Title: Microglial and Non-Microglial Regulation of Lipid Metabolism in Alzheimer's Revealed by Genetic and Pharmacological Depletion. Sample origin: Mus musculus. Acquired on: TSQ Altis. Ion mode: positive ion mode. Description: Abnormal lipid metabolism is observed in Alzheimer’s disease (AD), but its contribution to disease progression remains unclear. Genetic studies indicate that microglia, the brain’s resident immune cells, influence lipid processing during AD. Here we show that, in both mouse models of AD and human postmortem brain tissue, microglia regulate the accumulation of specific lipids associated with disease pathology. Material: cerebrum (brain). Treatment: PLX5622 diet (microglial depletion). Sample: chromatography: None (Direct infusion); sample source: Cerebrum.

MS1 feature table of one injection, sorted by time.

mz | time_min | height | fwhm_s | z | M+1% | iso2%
492.2 | 9.09 | 7.2e4 | 13 | - | - | -
471.1 | 9.09 | 6.6e4 | 21 | - | - | -
580.3 | 9.09 | 6.5e4 | 18 | - | - | -
416.2 | 9.09 | 6.3e4 | 16 | - | - | -
574.0 | 9.09 | 6.0e4 | 13 | - | - | -
452.1 | 9.09 | 6.0e4 | 18 | - | - | -
473.1 | 9.09 | 4.8e4 | 21 | - | - | -
490.2 | 9.11 | 2.3e5 | 5 | - | - | -
616.3 | 9.11 | 2.0e5 | 5 | - | - | -
374.2 | 9.11 | 1.4e5 | 7 | - | - | -
409.1 | 9.11 | 1.4e5 | 20 | - | - | -
376.2 | 9.11 | 1.3e5 | 7 | - | - | -
491.2 | 9.11 | 1.2e5 | 7 | - | - | -
525.2 | 9.11 | 1.2e5 | 20 | - | - | -
379.2 | 9.11 | 1.2e5 | 10 | 1 | 35 | -
718.5 | 9.11 | 1.0e5 | 12 | - | - | -
595.5 | 9.11 | 9.6e4 | 16 | - | - | -
566.2 | 9.11 | 9.4e4 | 16 | - | - | -
431.2 | 9.11 | 5.8e4 | 13 | - | - | -
572.9 | 9.11 | 5.7e4 | 12 | - | - | -
411.1 | 9.11 | 5.3e4 | 21 | - | - | -
655.2 | 9.11 | 5.1e4 | 128 | - | - | -
562.3 | 9.11 | 4.8e4 | 13 | - | - | -
412.1 | 9.11 | 4.8e4 | 16 | - | - | -
401.1 | 9.11 | 4.7e4 | 7 | - | - | -
522.3 | 9.13 | 2.5e5 | 7 | - | - | -
385.2 | 9.13 | 2.4e5 | 5 | 1 | 31 | -
551.3 | 9.13 | 1.7e5 | 13 | - | - | -
387.1 | 9.13 | 1.4e5 | 7 | - | - | -
628.7 | 9.13 | 1.3e5 | 9 | - | - | -
448.2 | 9.13 | 1.1e5 | 12 | - | - | -
872.4 | 9.13 | 8.9e4 | 131 | - | - | -
916.5 | 9.13 | 7.3e4 | 10 | 1 | 36 | -
557.9 | 9.13 | 6.9e4 | 9 | - | - | -
512.3 | 9.13 | 6.2e4 | 18 | - | - | -
444.1 | 9.13 | 4.9e4 | 17 | - | - | -
446.0 | 9.13 | 4.2e4 | 20 | - | - | -
371.2 | 9.15 | 2.3e5 | 10 | - | - | -
732.4 | 9.15 | 2.2e5 | 147 | - | - | -
548.3 | 9.15 | 2.0e5 | 9 | - | - | -
